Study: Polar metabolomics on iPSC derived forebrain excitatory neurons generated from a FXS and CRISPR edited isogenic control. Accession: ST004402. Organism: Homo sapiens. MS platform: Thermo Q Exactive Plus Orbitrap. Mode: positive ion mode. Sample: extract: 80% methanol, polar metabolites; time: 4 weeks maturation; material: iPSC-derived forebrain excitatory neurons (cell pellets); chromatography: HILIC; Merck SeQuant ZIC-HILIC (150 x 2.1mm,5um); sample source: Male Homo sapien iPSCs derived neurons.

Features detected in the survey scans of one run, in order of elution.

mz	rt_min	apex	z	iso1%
216.066	8.03	1.8e5	-	-
279.170	8.03	1.7e5	-	-
214.012	8.03	1.5e5	-	-
153.102	8.03	1.2e5	-	-
297.111	8.03	1.0e5	-	-
202.107	8.03	8.5e4	-	-
110.060	8.03	6.6e4	-	-
103.052	8.03	6.4e4	-	-
172.133	8.03	6.3e4	-	-
98.097	8.03	5.8e4	-	-
170.092	8.03	5.0e4	-	-
326.280	8.03	4.0e4	-	-
120.069	8.05	4.0e5	-	-
309.129	8.05	3.3e5	-	-
156.042	8.05	2.1e5	-	-
203.052	8.05	1.6e5	-	-
120.052	8.05	1.5e5	-	-
143.082	8.05	1.4e5	-	-
198.080	8.05	1.3e5	-	-
180.062	8.05	1.2e5	-	-
537.156	8.05	8.9e4	-	-
206.991	8.05	7.8e4	-	-
169.134	8.05	7.7e4	-	-
358.197	8.05	7.5e4	-	-
196.039	8.05	7.4e4	-	-
232.082	8.05	7.0e4	-	-
176.092	8.05	5.1e4	-	-
336.087	8.08	2.3e5	-	-
414.101	8.08	9.0e4	-	-
117.066	8.08	8.4e4	-	-
258.096	8.10	2.9e5	-	-
208.061	8.10	1.3e5	-	-
365.207	8.10	8.8e4	-	-
183.160	8.10	7.6e4	-	-
389.179	8.12	2.5e5	-	-
170.033	8.12	1.4e5	-	-
249.156	8.12	1.3e5	-	-
240.142	8.12	8.8e4	-	-
515.213	8.12	7.7e4	-	-
114.055	8.15	4.7e5	-	-
159.149	8.15	2.9e5	-	-
221.018	8.15	2.3e5	-	-
156.991	8.15	2.1e5	-	-
259.107	8.15	2.1e5	-	-
87.079	8.15	1.9e5	-	-
362.083	8.15	1.6e5	-	-
259.190	8.15	9.0e4	-	-
142.123	8.15	8.1e4	-	-
111.044	8.15	5.5e4	-	-
537.195	8.17	4.0e5	-	-
263.146	8.17	2.2e5	-	-
115.050	8.17	2.1e5	-	-
87.056	8.17	1.8e5	-	-
284.106	8.17	1.6e5	-	-
122.072	8.17	1.4e5	-	-
91.054	8.17	1.1e5	-	-
131.163	8.17	1.1e5	-	-
198.112	8.17	1.1e5	-	-
469.198	8.17	1.1e5	-	-
157.133	8.17	1.1e5	-	-
237.196	8.17	1.0e5	-	-
184.097	8.17	7.0e4	-	-
72.056	8.20	1.8e5	-	-
421.132	8.20	1.3e5	-	-
157.988	8.20	9.1e4	-	-
92.060	8.20	6.9e4	-	-
115.064	8.22	1.1e5	-	-
90.058	8.22	9.9e4	-	-
252.144	8.22	8.1e4	-	-
227.125	8.24	2.6e5	-	-
119.085	8.24	1.4e5	-	-
194.077	8.24	1.1e5	-	-
124.041	8.24	1.0e5	-	-
221.186	8.24	7.4e4	-	-
101.071	8.27	4.2e5	-	-
240.180	8.27	1.2e5	-	-
217.129	8.29	4.3e5	-	-
448.143	8.29	1.7e5	-	-
80.050	8.29	1.6e5	-	-
170.096	8.29	8.3e4	-	-
348.070	8.32	2.9e5	-	-
239.106	8.32	9.0e4	-	-
144.102	8.32	8.1e4	-	-
209.038	8.32	7.8e4	-	-
105.104	8.32	5.5e4	-	-
132.054	8.34	4.3e5	-	-
229.118	8.34	1.8e5	-	-
79.042	8.34	1.8e5	-	-
125.038	8.34	1.2e5	-	-
118.082	8.34	9.3e4	-	-
136.076	8.34	8.1e4	-	-
172.133	8.34	6.5e4	-	-
359.091	8.36	2.1e5	-	-
147.059	8.36	1.9e5	-	-
477.161	8.36	1.1e5	-	-
133.105	8.36	7.1e4	-	-
337.109	8.36	7.0e4	-	-
95.013	8.36	6.7e4	-	-
91.095	8.36	5.0e4	-	-
212.128	8.36	4.7e4	-	-
112.112	8.36	4.6e4	-	-
105.113	8.36	3.6e4	-	-
126.022	8.39	3.5e5	-	-
315.115	8.39	3.1e5	-	-
331.092	8.39	3.1e5	-	-
686.098	8.39	3.0e5	1	28
402.128	8.39	2.7e5	-	-
337.097	8.39	2.0e5	-	-
315.127	8.39	1.8e5	-	-
226.050	8.39	1.8e5	-	-
189.123	8.39	1.5e5	-	-
203.223	8.39	1.4e5	-	-
353.074	8.39	1.4e5	-	-
222.112	8.39	8.8e4	-	-
136.087	8.39	8.7e4	-	-
118.065	8.39	8.5e4	-	-
138.103	8.39	8.2e4	-	-
73.790	8.39	7.2e4	-	-
499.144	8.39	6.8e4	-	-
115.964	8.39	6.1e4	-	-
461.183	8.39	6.0e4	-	-
388.342	8.39	4.2e4	-	-
185.032	8.41	2.8e5	-	-
85.029	8.41	2.5e5	-	-
169.986	8.41	1.8e5	-	-
521.125	8.41	9.9e4	-	-
272.171	8.41	9.9e4	-	-
85.042	8.41	9.8e4	-	-
216.067	8.41	9.0e4	-	-
180.102	8.41	8.0e4	-	-
82.066	8.41	7.1e4	-	-
371.047	8.41	6.9e4	-	-
127.123	8.41	6.2e4	-	-
257.148	8.41	5.0e4	-	-
80.050	8.44	2.5e5	-	-
542.068	8.44	1.4e5	-	-
141.051	8.44	1.0e5	-	-
85.052	8.44	9.5e4	-	-
225.054	8.44	9.4e4	-	-
527.142	8.44	9.0e4	-	-
132.121	8.44	7.9e4	-	-
708.079	8.44	7.3e4	-	-
130.060	8.46	1.4e5	-	-
126.055	8.46	1.4e5	-	-
107.061	8.46	1.3e5	-	-
228.232	8.46	1.3e5	-	-
130.098	8.46	1.2e5	-	-
358.164	8.46	1.2e5	-	-
147.019	8.46	1.2e5	-	-
103.087	8.46	1.1e5	-	-
153.102	8.46	8.5e4	-	-
118.123	8.46	8.3e4	-	-
207.014	8.46	8.2e4	-	-
192.044	8.46	7.9e4	-	-
225.087	8.46	4.8e4	-	-
306.181	8.46	4.8e4	-	-
147.084	8.48	2.3e5	-	-
130.057	8.48	2.3e5	-	-
130.065	8.48	1.4e5	-	-
210.072	8.48	1.4e5	-	-
112.040	8.48	1.4e5	-	-
102.075	8.48	9.4e4	-	-
154.087	8.48	6.1e4	-	-
151.087	8.48	5.8e4	-	-
121.076	8.48	4.3e4	-	-
142.134	8.51	1.4e5	-	-
174.128	8.51	1.2e5	-	-
533.156	8.51	6.3e4	-	-
128.082	8.51	6.1e4	-	-
152.071	8.51	5.4e4	-	-
187.108	8.51	4.5e4	-	-
144.982	8.53	3.5e5	-	-
261.144	8.53	2.0e5	-	-
147.057	8.53	1.3e5	-	-
199.015	8.53	3.9e4	-	-
201.160	8.53	3.0e4	-	-
190.071	8.56	4.6e5	-	-
87.056	8.56	2.0e5	-	-
155.043	8.56	1.8e5	-	-
381.079	8.56	1.7e5	-	-
181.097	8.56	8.9e4	-	-
213.022	8.56	7.2e4	-	-
158.986	8.56	7.1e4	-	-
85.077	8.56	6.9e4	-	-
211.108	8.56	6.1e4	-	-
345.076	8.56	5.6e4	-	-
124.076	8.56	4.4e4	-	-
215.158	8.56	4.1e4	-	-
317.077	8.56	3.5e4	-	-
96.958	8.56	2.7e4	-	-
87.045	8.58	4.6e5	-	-
172.060	8.58	1.8e5	-	-
141.051	8.58	1.1e5	-	-
246.181	8.58	6.6e4	-	-
284.197	8.58	5.9e4	-	-
261.088	8.58	3.3e4	-	-
177.025	8.60	2.3e5	-	-
128.954	8.60	2.2e5	-	-
118.090	8.60	1.9e5	-	-
473.120	8.60	1.8e5	-	-
118.082	8.60	8.5e4	-	-
214.082	8.60	7.8e4	-	-
234.035	8.60	5.0e4	-	-
180.044	8.60	4.6e4	-	-
150.103	8.60	4.3e4	-	-
344.066	8.60	4.3e4	-	-
141.102	8.60	4.1e4	-	-
225.016	8.60	3.9e4	-	-
212.053	8.63	1.1e5	-	-
118.091	8.63	7.9e4	-	-
360.150	8.63	4.8e4	-	-
140.107	8.63	4.7e4	-	-
169.072	8.63	4.5e4	-	-
155.154	8.63	4.4e4	-	-
164.029	8.63	3.5e4	-	-
374.037	8.65	9.7e4	-	-
242.079	8.65	7.8e4	-	-
153.066	8.65	6.9e4	-	-
137.082	8.65	6.0e4	-	-
155.118	8.65	5.6e4	-	-
167.082	8.65	5.5e4	-	-
112.059	8.65	5.1e4	-	-
129.139	8.65	4.2e4	-	-
228.123	8.65	3.8e4	-	-
193.122	8.65	3.2e4	-	-
150.128	8.65	3.0e4	-	-
112.087	8.68	3.5e5	-	-
112.051	8.68	1.3e5	-	-
110.060	8.68	1.2e5	-	-
161.096	8.68	8.3e4	-	-
226.082	8.68	7.9e4	-	-
202.071	8.68	7.0e4	-	-
416.373	8.68	6.2e4	-	-
139.050	8.68	5.9e4	-	-
405.199	8.68	5.5e4	-	-
142.948	8.68	5.3e4	-	-
134.071	8.68	5.0e4	-	-
461.138	8.68	4.7e4	-	-
156.981	8.68	4.7e4	-	-
137.059	8.68	3.5e4	-	-
174.149	8.68	3.3e4	-	-
445.165	8.70	2.6e5	1	16
150.014	8.70	2.3e5	-	-
361.183	8.70	1.2e5	-	-
104.068	8.70	7.2e4	-	-
148.133	8.70	3.7e4	-	-
167.093	8.70	3.6e4	-	-
118.061	8.73	4.7e5	-	-
76.040	8.73	2.1e5	-	-
352.055	8.73	1.9e5	-	-
227.034	8.73	8.0e4	-	-
111.069	8.73	7.8e4	-	-
89.071	8.73	6.7e4	-	-
233.124	8.73	4.9e4	-	-
127.050	8.73	4.6e4	-	-
172.169	8.73	4.2e4	-	-
239.149	8.73	4.1e4	-	-
288.192	8.73	3.6e4	-	-
195.113	8.73	3.3e4	-	-
128.071	8.75	2.9e5	-	-
315.158	8.75	9.3e4	-	-
179.048	8.75	9.0e4	-	-
180.033	8.75	8.6e4	-	-
275.072	8.75	8.6e4	-	-
163.133	8.75	6.9e4	-	-
105.068	8.75	6.5e4	-	-
339.065	8.75	6.4e4	-	-
244.165	8.75	5.4e4	-	-
156.066	8.75	4.8e4	-	-
170.092	8.75	4.4e4	-	-
166.097	8.75	4.3e4	-	-
129.055	8.75	4.3e4	-	-
253.023	8.75	4.1e4	-	-
149.096	8.75	3.9e4	-	-
126.103	8.75	3.3e4	-	-
157.074	8.77	3.2e5	-	-
93.045	8.77	2.9e5	-	-
192.024	8.77	2.7e5	-	-
317.083	8.77	1.1e5	-	-
333.060	8.77	1.0e5	-	-
245.074	8.77	8.8e4	-	-
383.037	8.77	8.0e4	-	-
118.082	8.77	7.8e4	-	-
291.050	8.77	7.3e4	-	-
261.121	8.77	6.5e4	-	-
72.045	8.77	5.4e4	-	-
346.047	8.77	5.3e4	-	-
203.114	8.77	5.1e4	-	-
73.085	8.77	4.7e4	-	-
131.082	8.77	3.1e4	-	-
198.124	8.77	3.0e4	-	-
361.055	8.80	1.5e5	-	-
212.084	8.80	1.2e5	-	-
395.054	8.80	1.1e5	-	-
170.042	8.80	1.0e5	-	-
89.108	8.80	8.4e4	-	-
180.062	8.80	7.5e4	-	-
400.244	8.80	6.6e4	-	-
105.066	8.80	6.5e4	-	-
82.053	8.80	6.3e4	-	-
175.119	8.80	5.5e4	-	-
97.040	8.80	5.4e4	-	-
179.093	8.80	3.2e4	-	-
345.077	8.82	1.3e5	-	-
260.027	8.82	1.2e5	-	-
122.081	8.82	1.1e5	-	-
111.069	8.82	1.0e5	-	-
208.133	8.82	8.0e4	-	-
367.060	8.82	7.9e4	-	-
151.097	8.82	7.5e4	-	-
208.064	8.82	7.4e4	-	-
428.275	8.82	7.3e4	-	-
226.038	8.82	6.7e4	-	-
100.051	8.82	5.6e4	-	-
140.986	8.82	3.6e4	-	-
250.093	8.85	4.3e5	-	-
123.055	8.85	4.0e5	-	-
306.129	8.85	3.8e5	-	-
81.045	8.85	2.5e5	-	-
149.058	8.85	2.1e5	-	-
298.097	8.85	2.0e5	-	-
329.149	8.85	2.0e5	-	-
328.111	8.85	1.7e5	-	-
131.034	8.85	1.6e5	-	-
411.033	8.85	1.4e5	-	-
389.051	8.85	1.4e5	-	-
268.104	8.85	1.2e5	-	-
210.196	8.85	8.5e4	-	-
237.196	8.85	7.2e4	-	-
99.092	8.85	7.1e4	-	-
207.107	8.85	7.1e4	-	-
158.045	8.87	4.7e5	-	-
98.984	8.87	2.8e5	-	-
284.032	8.87	2.1e5	-	-
190.051	8.87	1.5e5	-	-
85.029	8.87	1.2e5	-	-
182.165	8.87	7.7e4	-	-
167.154	8.87	7.7e4	-	-
373.072	8.87	7.5e4	-	-
245.113	8.87	7.0e4	-	-
98.097	8.87	6.4e4	-	-
259.190	8.87	5.2e4	-	-
403.085	8.89	3.0e5	-	-
417.143	8.89	3.0e5	-	-
421.111	8.89	2.2e5	-	-
148.055	8.89	2.2e5	-	-
443.093	8.89	1.1e5	-	-
145.097	8.89	9.5e4	-	-
403.073	8.89	6.3e4	-	-
264.047	8.92	1.5e5	-	-
101.035	8.92	9.6e4	-	-
572.117	8.92	9.5e4	-	-
184.156	8.94	2.3e5	-	-
146.981	8.94	2.0e5	-	-
176.103	8.94	1.9e5	-	-
263.049	8.94	1.7e5	-	-
89.043	8.94	7.3e4	-	-
184.092	8.96	4.7e5	-	-
184.089	8.96	4.6e5	-	-
159.077	8.96	1.8e5	-	-
396.097	8.96	1.0e5	-	-
381.091	8.96	1.0e5	-	-
166.026	8.99	2.9e5	-	-
169.134	8.99	1.0e5	-	-
469.657	9.01	2.0e5	-	-
116.034	9.01	1.2e5	-	-
91.784	9.01	1.2e5	-	-
378.124	9.03	2.9e5	2	41
449.088	9.03	1.8e5	-	-
263.054	9.03	1.7e5	-	-
120.091	9.03	7.9e4	-	-
386.112	9.06	2.8e5	-	-
140.011	9.06	2.4e5	-	-
179.154	9.06	2.3e5	-	-
286.591	9.06	2.1e5	-	-
582.210	9.06	1.8e5	-	-
294.580	9.08	2.8e5	-	-
592.161	9.08	1.9e5	-	-
297.588	9.08	1.6e5	-	-
74.024	9.08	1.2e5	-	-
397.103	9.11	1.6e5	-	-
339.080	9.11	1.4e5	-	-
361.074	9.11	1.2e5	-	-
71.073	9.11	9.9e4	-	-
213.094	9.11	9.7e4	-	-
308.579	9.13	1.3e5	-	-
265.079	9.15	1.5e5	-	-
305.570	9.15	1.0e5	-	-
397.156	9.15	6.6e4	-	-
428.036	9.18	2.4e5	-	-
146.982	9.18	1.2e5	-	-
281.057	9.18	8.6e4	-	-
138.066	9.18	6.2e4	-	-
417.091	9.20	2.9e5	-	-
164.067	9.20	2.7e5	-	-
212.105	9.20	8.8e4	-	-
166.064	9.20	4.7e4	-	-
184.155	9.23	1.6e5	-	-
278.087	9.23	1.4e5	-	-
264.054	9.23	8.0e4	-	-
